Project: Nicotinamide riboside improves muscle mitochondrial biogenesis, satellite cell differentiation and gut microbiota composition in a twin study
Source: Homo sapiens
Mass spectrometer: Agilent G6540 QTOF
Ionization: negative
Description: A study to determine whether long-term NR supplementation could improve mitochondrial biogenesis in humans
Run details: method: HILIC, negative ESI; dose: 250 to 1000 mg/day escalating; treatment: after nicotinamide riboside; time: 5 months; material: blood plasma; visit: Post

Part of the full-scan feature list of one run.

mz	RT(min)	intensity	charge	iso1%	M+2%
881.005	11.53	1.3e3	-	-	-
869.006	11.54	1.2e3	-	-	-
887.006	11.55	1.4e3	-	-	-
989.006	11.55	1.1e3	-	-	-
915.006	11.56	1.2e3	-	-	-
855.003	11.57	1.2e3	-	-	-
985.004	11.57	1.0e3	-	-	-
839.001	11.58	1.4e3	-	-	-
242.988	11.58	1.3e3	-	-	-
953.014	11.58	1.3e3	-	-	-
957.007	11.59	1.2e3	-	-	-
923.014	11.59	1.1e3	-	-	-
843.011	11.59	1.1e3	-	-	-
442.991	11.60	1.4e3	-	-	-
330.992	11.60	1.4e3	-	-	-
941.007	11.60	1.3e3	-	-	-
697.000	11.61	1.4e3	-	-	-
785.000	11.61	1.3e3	-	-	-
833.002	11.61	1.3e3	-	-	-
935.000	11.61	1.2e3	-	-	-
1009.015	11.62	1.1e3	-	-	-
789.000	11.65	1.5e3	-	-	-
823.003	11.65	1.4e3	-	-	-
721.005	11.68	1.4e3	-	-	-
977.006	11.68	1.1e3	-	-	-
997.007	11.69	1.1e3	-	-	-
715.002	11.70	1.4e3	-	-	-
883.003	11.70	1.3e3	-	-	-
963.007	11.70	1.2e3	-	-	-
673.004	11.72	1.3e3	-	-	-
911.005	11.72	1.3e3	-	-	-
965.005	11.72	1.1e3	-	-	-
753.001	11.73	1.5e3	-	-	-
775.003	11.73	1.5e3	-	-	-
949.002	11.74	1.2e3	-	-	-
933.005	11.75	1.1e3	-	-	-
993.018	11.75	1.1e3	-	-	-
985.013	11.75	1.0e3	-	-	-
658.991	11.77	1.4e3	-	-	-
310.992	11.77	1.3e3	-	-	-
